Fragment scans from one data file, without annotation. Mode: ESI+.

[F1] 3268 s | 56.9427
41.0380 7
56.9416 100

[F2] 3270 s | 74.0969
42.0327 9
44.0501 19
46.0653 100
46.9878 9
74.0971 17

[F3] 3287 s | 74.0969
42.0333 5
44.0497 41
46.0653 100
56.9348 32
74.0968 43

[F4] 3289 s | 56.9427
41.0247 2
41.0381 6
42.0337 6
54.9374 4
56.9423 100

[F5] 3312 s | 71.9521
44.0499 61
55.9346 26
55.9578 7
57.0578 23
70.0639 4
71.9517 100

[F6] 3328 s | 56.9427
41.0276 5
42.0334 5
56.9410 100

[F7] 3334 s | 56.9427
41.0384 12
42.0341 6
56.9421 100

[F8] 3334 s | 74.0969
42.0334 17
44.0501 60
45.0580 24
46.0655 100
56.9348 19
57.9348 8
74.0965 50

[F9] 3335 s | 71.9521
40.3500 3
42.0330 5
44.0499 41
55.9344 20
55.9574 25
56.0514 5
57.0574 17
71.9518 100

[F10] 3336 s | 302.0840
161.1315 5
173.0049 12
175.0203 8
213.0363 25
215.0515 100

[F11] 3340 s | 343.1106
213.0355 18
215.0517 100
216.0550 4
217.0670 10
261.0571 5

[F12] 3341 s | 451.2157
157.0317 2
199.0797 3
201.0947 30
245.0845 49
246.0873 4
451.2151 100

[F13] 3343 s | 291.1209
54.9857 6
56.9653 5
84.9592 15
157.0319 16
197.0617 8
199.0788 31
201.0948 100
245.0852 40

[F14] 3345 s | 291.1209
54.9855 8
84.9600 18
157.0327 19
185.0630 6
197.0636 21
199.0781 24
201.0949 100
202.0969 5
245.0844 40
273.1092 8
291.1192 42

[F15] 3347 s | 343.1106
137.9633 7
213.0359 19
215.0517 100
217.0674 15
261.0562 6

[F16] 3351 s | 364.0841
179.0161 6
219.0460 12
223.0056 5
233.0266 4
233.0609 6
235.0779 9
237.0577 17
261.0569 10
274.0676 8
279.0674 59
281.0466 100
282.0486 5
305.0471 6

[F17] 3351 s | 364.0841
179.0149 9
219.0466 15
223.0039 7
233.0619 6
235.0779 8
237.0570 15
261.0577 8
274.0659 7
277.0515 6
279.0678 51
281.0468 100
305.0458 5

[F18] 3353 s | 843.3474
263.0954 4
487.2342 6
531.2253 16
575.2159 100
576.2173 15

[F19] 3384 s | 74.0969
44.0503 29
46.0651 100
56.9354 19
74.0967 37

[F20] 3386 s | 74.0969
42.0342 9
44.0495 22
45.0339 8
45.0580 5
46.0301 5
46.0660 100
74.0952 15

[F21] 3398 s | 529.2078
307.1670 6
309.1825 2
353.1720 35
354.1748 3
483.1978 2
529.2043 100

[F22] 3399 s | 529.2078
307.1666 5
353.1717 33
354.1765 2
483.1999 1
529.2042 100

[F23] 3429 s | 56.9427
42.0225 13
56.9409 100

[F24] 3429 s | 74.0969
42.0343 16
44.0494 18
45.0573 5
46.0658 100
56.9352 8
56.9636 7
57.0348 7
74.0967 19

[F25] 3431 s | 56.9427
55.9348 100
56.0502 13
56.9419 24
56.9647 18
57.0597 1

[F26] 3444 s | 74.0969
41.9585 7
44.0499 35
45.0567 8
46.0655 100
56.9352 7
57.9351 15
74.0966 19

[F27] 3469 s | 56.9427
55.9347 100
56.0495 14
56.9419 24
56.9648 11
57.0532 6

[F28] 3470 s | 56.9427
41.0378 4
54.0414 4
56.9415 100

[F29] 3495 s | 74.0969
44.0495 19
45.0574 7
46.0654 100
46.2505 4
55.9344 5
74.0961 18

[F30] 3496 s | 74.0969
42.0343 30
44.0497 29
45.0575 8
45.2261 4
46.0654 100
56.9339 21
57.9347 9
59.0741 10
74.0965 46

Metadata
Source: Homo sapiens
Mass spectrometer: 6545 Q-TOF LC/MS
Dose: 50 uL injection
Data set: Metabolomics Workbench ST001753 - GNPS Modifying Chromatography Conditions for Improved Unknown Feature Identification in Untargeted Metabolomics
